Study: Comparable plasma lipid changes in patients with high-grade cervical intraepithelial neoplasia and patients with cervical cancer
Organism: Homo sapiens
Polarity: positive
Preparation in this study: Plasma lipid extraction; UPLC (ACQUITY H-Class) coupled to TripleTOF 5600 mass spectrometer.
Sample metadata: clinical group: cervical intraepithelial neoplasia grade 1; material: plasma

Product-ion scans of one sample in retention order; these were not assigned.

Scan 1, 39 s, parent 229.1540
229.1546 ... 100
157.1429 ... 5
147.1255 ... 5
146.9096 ... 5
145.0540 ... 5
144.9349 ... 5
142.0880 ... 5
136.9828 ... 5
133.0999 ... 5
128.9501 ... 5
84.0828 ... 5
69.0712 ... 5
59.0755 ... 5

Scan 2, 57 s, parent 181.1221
181.1254 ... 28
181.1216 ... 17
140.0056 ... 33
140.0023 ... 100
98.9787 ... 50
98.9730 ... 39
54.9874 ... 5

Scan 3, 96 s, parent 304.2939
304.2921 ... 44
287.2194 ... 28
287.1548 ... 44
287.1428 ... 28
199.1729 ... 44
199.1670 ... 37
113.0603 ... 100
113.0573 ... 86
111.1157 ... 28

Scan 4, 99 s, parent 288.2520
288.2505 ... 100
271.2727 ... 25
271.2634 ... 83
271.2588 ... 75
113.1297 ... 16
106.0836 ... 25
88.0740 ... 16
55.0628 ... 8

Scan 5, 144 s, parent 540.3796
540.3865 ... 53
540.3766 ... 68
482.3281 ... 100
482.3188 ... 100
482.3094 ... 53

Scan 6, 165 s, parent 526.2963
526.2992 ... 80
526.2895 ... 100
509.4069 ... 61
509.4005 ... 61
327.1934 ... 39
271.2615 ... 39

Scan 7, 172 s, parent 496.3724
494.7949 ... 23
478.3275 ... 75
184.0732 ... 100
104.1066 ... 37

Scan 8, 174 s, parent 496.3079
478.3312 ... 77
184.0731 ... 100
104.1079 ... 36

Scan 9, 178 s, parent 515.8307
492.3089 ... 100
487.3401 ... 100
477.8889 ... 100
475.1685 ... 100
456.2471 ... 100
455.8941 ... 100
453.9232 ... 100
453.8269 ... 100
415.0406 ... 100
411.8603 ... 100
104.1112 ... 100
104.0996 ... 100

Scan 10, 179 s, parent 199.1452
158.0086 ... 100
157.9784 ... 17
157.9695 ... 17
111.1146 ... 17
98.9816 ... 11
98.9745 ... 11
55.0629 ... 5

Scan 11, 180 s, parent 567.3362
567.3324 ... 100
526.3470 ... 8
522.3481 ... 8
515.7782 ... 8
515.2585 ... 8
511.3116 ... 8
509.3360 ... 8
509.1510 ... 8
508.2938 ... 15
162.9483 ... 8
104.1153 ... 8

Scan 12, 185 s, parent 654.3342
654.3376 ... 100
637.3221 ... 56
637.3114 ... 56
637.3043 ... 75
637.2936 ... 88
637.2758 ... 12

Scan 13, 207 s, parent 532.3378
532.3442 ... 67
532.3377 ... 100
488.8795 ... 5
488.0302 ... 5
473.2521 ... 5
473.2214 ... 5
473.1261 ... 5
473.0923 ... 5
472.1985 ... 5
472.1616 ... 5
470.2693 ... 5
466.3800 ... 5
450.8974 ... 5
439.8265 ... 5
429.8477 ... 5
411.2443 ... 5

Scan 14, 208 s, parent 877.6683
877.6746 ... 100
877.6661 ... 91
834.1885 ... 9
817.3958 ... 5
816.1118 ... 5
815.7808 ... 5
815.7203 ... 5
805.4947 ... 5
802.9504 ... 5
793.6053 ... 5
790.0668 ... 5
785.2529 ... 5
627.9517 ... 5

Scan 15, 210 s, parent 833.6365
833.6423 ... 86
833.6260 ... 100
803.9683 ... 6
802.3666 ... 6
790.1588 ... 6
781.0307 ... 6
772.0931 ... 6
771.8536 ... 6
771.7319 ... 6
751.4761 ... 6
727.9211 ... 6
711.8932 ... 6
711.7802 ... 6
709.6257 ... 6
685.8159 ... 6
684.0114 ... 6
397.2428 ... 6

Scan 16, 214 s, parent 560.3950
560.3997 ... 100
560.3897 ... 68
542.9875 ... 4
519.0874 ... 4
477.2740 ... 4
454.9378 ... 4
420.8951 ... 4
377.0883 ... 4
298.1663 ... 4
219.1180 ... 4
166.1067 ... 4
60.0709 ... 4
60.0633 ... 4
59.0840 ... 4
59.0709 ... 4
59.0655 ... 4
59.0612 ... 9

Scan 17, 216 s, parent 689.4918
689.4911 ... 80
689.4838 ... 100
687.3670 ... 10

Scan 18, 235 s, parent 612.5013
612.5081 ... 100
612.4977 ... 85
595.4870 ... 11
595.4629 ... 5
525.3807 ... 5
358.0634 ... 5

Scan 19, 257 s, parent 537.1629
537.1635 ... 100
520.1511 ... 15
520.1414 ... 23
520.1285 ... 11
504.1101 ... 11
504.1006 ... 11
416.0315 ... 7
282.0399 ... 7
281.0442 ... 7

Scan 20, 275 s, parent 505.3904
505.3951 ... 47
505.3888 ... 100
503.8209 ... 7
497.3816 ... 7
496.8870 ... 25
496.8712 ... 25
496.8649 ... 11
496.8555 ... 7
488.3604 ... 11
362.2192 ... 7

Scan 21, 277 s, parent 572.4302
572.4352 ... 100
572.4217 ... 75
563.9214 ... 15
563.9012 ... 10
341.3479 ... 10
71.0890 ... 5

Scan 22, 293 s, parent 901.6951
901.7065 ... 67
901.6980 ... 84
901.6852 ... 100
860.6489 ... 17
819.4515 ... 5
818.8733 ... 5
795.8461 ... 5
779.9707 ... 5
779.8050 ... 5
779.7537 ... 5
777.8492 ... 5
777.6877 ... 5
764.7513 ... 5
757.7383 ... 5
699.3635 ... 5
691.8808 ... 5
563.6349 ... 5
451.3585 ... 5

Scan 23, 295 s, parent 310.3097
310.3111 ... 100
310.3061 ... 100
293.2809 ... 5
293.1986 ... 10
293.1672 ... 5
275.2783 ... 10
205.2023 ... 10
163.1450 ... 10
57.0750 ... 5

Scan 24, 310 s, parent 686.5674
686.5712 ... 92
686.5601 ... 100
669.5519 ... 16
149.0216 ... 8

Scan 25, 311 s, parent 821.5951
821.6074 ... 56
821.5952 ... 100
819.0458 ... 8
728.5811 ... 8
106.0150 ... 4

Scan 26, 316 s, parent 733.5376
733.5421 ... 100
733.5344 ... 67
673.2006 ... 5
671.8779 ... 5
671.7094 ... 5
651.9692 ... 5
640.4937 ... 5
620.3586 ... 5
609.7729 ... 5
609.0859 ... 5
605.2458 ... 5
583.8867 ... 5
477.1507 ... 5
399.1849 ... 5
344.2301 ... 5
141.1596 ... 5

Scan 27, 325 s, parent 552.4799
552.4846 ... 100
552.4780 ... 71
535.4648 ... 25
535.4517 ... 30
535.4386 ... 7
535.4255 ... 5

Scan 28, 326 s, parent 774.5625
774.5714 ... 58
774.5635 ... 88
774.5518 ... 100
756.5809 ... 33
756.5693 ... 54
756.5576 ... 92
756.5382 ... 75
756.5305 ... 46
756.5188 ... 46

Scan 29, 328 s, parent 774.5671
774.5673 ... 100
756.5886 ... 15
756.5613 ... 73
756.5458 ... 67

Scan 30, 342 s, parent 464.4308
464.4318 ... 55
447.4144 ... 72
447.4055 ... 61
447.3995 ... 100
447.3846 ... 22
447.1037 ... 33
74.0970 ... 17

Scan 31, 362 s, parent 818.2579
818.6529 ... 27
818.6286 ... 17
818.6205 ... 17
818.5801 ... 22
818.5720 ... 17
818.5438 ... 11
818.4831 ... 11
818.2972 ... 44
818.2850 ... 60
818.2689 ... 89
818.2487 ... 89
818.2325 ... 100
818.2244 ... 33
818.2083 ... 17
818.1395 ... 11

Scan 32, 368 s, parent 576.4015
574.6204 ... 100
518.3152 ... 100
514.9593 ... 100
514.8759 ... 100
496.4177 ... 100
491.1244 ... 100
488.8819 ... 100
470.8754 ... 100
470.4003 ... 100
458.3043 ... 100
452.9060 ... 100
420.7619 ... 100
347.2513 ... 100
60.0566 ... 100
59.0720 ... 100
59.0633 ... 100
59.0579 ... 100

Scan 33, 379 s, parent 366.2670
366.2672 ... 61
349.2795 ... 7
279.0866 ... 7
88.1125 ... 100
88.1098 ... 54

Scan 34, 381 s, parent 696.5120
696.5173 ... 61
696.5024 ... 100
637.4303 ... 7
637.3126 ... 7

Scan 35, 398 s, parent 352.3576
352.3566 ... 100
269.1540 ... 4
226.1039 ... 4
180.9824 ... 4
156.0746 ... 4
139.1123 ... 4
132.9855 ... 4
74.0993 ... 9
74.0932 ... 14
73.8769 ... 9
59.0665 ... 4

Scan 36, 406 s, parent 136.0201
136.0217 ... 100
136.0184 ... 45
119.0908 ... 5
118.0615 ... 5
109.0108 ... 5
108.0805 ... 5
93.0549 ... 5
91.0554 ... 5
74.0749 ... 5
58.0750 ... 5

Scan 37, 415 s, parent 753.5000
753.5015 ... 100
709.8763 ... 3
708.0668 ... 3
701.3867 ... 3
700.3544 ... 3
694.8054 ... 3
693.4504 ... 3
184.0729 ... 3

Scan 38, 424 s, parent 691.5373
691.5469 ... 81
691.5394 ... 66
691.5320 ... 100
673.7870 ... 10
629.8218 ... 5
629.7864 ... 5
629.3999 ... 5
608.3187 ... 5
599.9806 ... 5
598.3067 ... 5
586.6894 ... 5
571.2180 ... 5
569.9592 ... 5
544.3745 ... 5
504.9471 ... 5
184.0709 ... 9
184.0632 ... 5

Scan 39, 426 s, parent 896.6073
896.6124 ... 54
896.6039 ... 56
896.5955 ... 100
834.9402 ... 2
834.8055 ... 2
834.7320 ... 2
834.6585 ... 2
824.7730 ... 2
822.2956 ... 2
815.1400 ... 2
184.0652 ... 2

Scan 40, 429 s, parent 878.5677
878.5733 ... 100
878.5649 ... 90
817.5965 ... 4
599.4786 ... 4

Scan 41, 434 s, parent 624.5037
624.5063 ... 100
207.0310 ... 3
168.0953 ... 3

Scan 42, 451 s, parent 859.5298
859.5383 ... 100
859.5301 ... 79
859.5218 ... 89
599.5198 ... 38
599.5095 ... 60
599.4991 ... 71
599.4921 ... 38
599.4852 ... 33

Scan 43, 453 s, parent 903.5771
903.5867 ... 75
903.5740 ... 100
886.5646 ... 43
886.5309 ... 25
626.5136 ... 43

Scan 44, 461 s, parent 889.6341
889.6322 ... 100
831.5955 ... 32
831.5832 ... 40
831.5751 ... 68
831.5669 ... 57
831.5588 ... 39
831.5466 ... 50
830.5527 ... 7
827.5463 ... 11

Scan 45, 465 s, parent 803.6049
803.6106 ... 83
803.5986 ... 100
184.0711 ... 10

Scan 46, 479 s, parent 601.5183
601.5212 ... 100
601.5143 ... 63
295.1608 ... 4

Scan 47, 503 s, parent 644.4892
644.4828 ... 100
59.0657 ... 3
59.0614 ... 3

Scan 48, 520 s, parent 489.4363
489.4419 ... 100
489.4356 ... 83
489.4294 ... 100
431.4015 ... 30
431.3898 ... 78
431.3839 ... 65
431.3780 ... 57
431.3633 ... 17
430.3809 ... 13
430.3604 ... 9
59.0678 ... 9
59.0613 ... 9

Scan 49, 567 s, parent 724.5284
724.5388 ... 100
724.5236 ... 86
722.2853 ... 3
707.5109 ... 3
638.6642 ... 3
583.5147 ... 12
583.5079 ... 21
583.4908 ... 12
581.6970 ... 3
388.2545 ... 3
361.2654 ... 3
337.2720 ... 3
303.2604 ... 3

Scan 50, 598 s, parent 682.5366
682.5396 ... 100
682.5322 ... 82
673.9954 ... 4
665.4905 ... 9
337.2742 ... 27
337.2664 ... 14
215.1811 ... 9
147.1220 ... 4

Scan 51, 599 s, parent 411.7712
411.7768 ... 100
411.7711 ... 58
411.7654 ... 58
345.2139 ... 74
345.1982 ... 16
84.0491 ... 5

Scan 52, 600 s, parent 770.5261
770.5305 ... 55
770.5227 ... 59
770.5148 ... 100
184.0751 ... 9

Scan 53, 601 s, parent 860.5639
860.5716 ... 66
860.5633 ... 100
844.6348 ... 34
786.5598 ... 34

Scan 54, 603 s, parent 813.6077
813.6095 ... 87
813.5974 ... 75
755.6163 ... 100
755.6047 ... 66

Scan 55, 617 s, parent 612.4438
357.0753 ... 100
147.0709 ... 50

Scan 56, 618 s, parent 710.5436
710.5367 ... 100
665.4523 ... 21
569.5421 ... 42
569.5286 ... 28

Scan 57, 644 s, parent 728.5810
728.5868 ... 95
728.5792 ... 100
711.5676 ... 15
587.5178 ... 10
586.5286 ... 5
362.9699 ... 5
177.1129 ... 5

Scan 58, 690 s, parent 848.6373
848.6441 ... 64
848.6359 ... 64
848.6276 ... 100
790.6236 ... 32
790.6157 ... 27
790.5998 ... 22

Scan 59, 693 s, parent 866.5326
866.5386 ... 74
866.5303 ... 100
863.8248 ... 6
812.6204 ... 10
806.5059 ... 13
806.4899 ... 10
806.4377 ... 6

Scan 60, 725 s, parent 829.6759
829.6852 ... 100
829.6770 ... 69
829.6689 ... 80
771.6292 ... 23
771.6057 ... 20
771.5900 ... 20

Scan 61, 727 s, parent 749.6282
749.6201 ... 100
721.6393 ... 7
721.5899 ... 23
719.2994 ... 7
719.2425 ... 7
705.9364 ... 7
703.6296 ... 7
184.0732 ... 7

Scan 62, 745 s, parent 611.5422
611.5491 ... 94
611.5422 ... 75
611.5352 ... 100
594.5104 ... 12
576.5109 ... 37
576.4974 ... 56
340.2958 ... 25
339.2931 ... 25
312.2545 ... 12
311.2641 ... 25

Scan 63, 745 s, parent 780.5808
780.5899 ... 42
780.5820 ... 100
780.5702 ... 69
753.5822 ... 10
674.8722 ... 5
660.8622 ... 5
660.7604 ... 5
656.9091 ... 5
639.5919 ... 5
630.9846 ... 5
291.1498 ... 5
161.0973 ... 5

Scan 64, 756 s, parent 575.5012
575.5085 ... 100
575.5018 ... 72
575.4950 ... 78
532.9929 ... 5
523.0808 ... 5
516.3972 ... 5
59.0667 ... 11

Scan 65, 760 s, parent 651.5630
651.5617 ... 100
651.5545 ... 45
589.9420 ... 5
585.5028 ... 5
577.9750 ... 5
576.5764 ... 5
564.3571 ... 5
556.1803 ... 5
545.5225 ... 5
527.9324 ... 5
470.0267 ... 5
59.0840 ... 5
59.0687 ... 11
59.0611 ... 22

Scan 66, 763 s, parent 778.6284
778.6339 ... 100
778.6260 ... 67
637.5432 ... 10
392.2931 ... 16
387.2832 ... 21

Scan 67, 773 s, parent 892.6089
892.6118 ... 100
892.5991 ... 88
889.8490 ... 11
861.7308 ... 11
807.6436 ... 11
789.6480 ... 11

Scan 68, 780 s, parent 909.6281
909.8762 ... 5
909.7014 ... 9
909.6844 ... 14
909.6716 ... 38
909.6461 ... 72
909.6332 ... 72
909.6205 ... 100
909.6077 ... 57
909.5949 ... 47
909.5779 ... 24
909.5693 ... 23
909.5608 ... 28
909.5438 ... 19
909.5139 ... 9

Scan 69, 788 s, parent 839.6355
839.6442 ... 52
839.6359 ... 47
839.6277 ... 100
834.6650 ... 5
834.6201 ... 5
678.1217 ... 2
87.1022 ... 2

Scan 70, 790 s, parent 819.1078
819.1196 ... 100
819.0994 ... 100
782.6362 ... 11
761.6362 ... 22
761.6089 ... 17
760.6501 ... 33
760.6384 ... 28
760.6189 ... 28

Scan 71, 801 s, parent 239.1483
239.1465 ... 100
222.1611 ... 5
221.1430 ... 5
221.1052 ... 5
221.0863 ... 5
179.0262 ... 25
179.0186 ... 15
133.0850 ... 20
89.0619 ... 15

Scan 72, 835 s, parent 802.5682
802.7098 ... 24
802.6978 ... 45
802.6858 ... 88
802.6738 ... 100
802.6578 ... 84
802.6458 ... 57
802.6378 ... 45
802.6298 ... 24
802.6177 ... 24
802.5858 ... 80
802.5778 ... 89
802.5617 ... 75
802.5457 ... 30
802.5297 ... 14

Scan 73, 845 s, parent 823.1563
823.1632 ... 78
823.1552 ... 100
823.1470 ... 50
810.6528 ... 22
810.6448 ... 22
810.6327 ... 27
809.6595 ... 27
809.6434 ... 22
809.6313 ... 27
789.6907 ... 19
789.6708 ... 27

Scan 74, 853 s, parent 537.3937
537.3908 ... 100
520.1331 ... 20
504.1084 ... 13
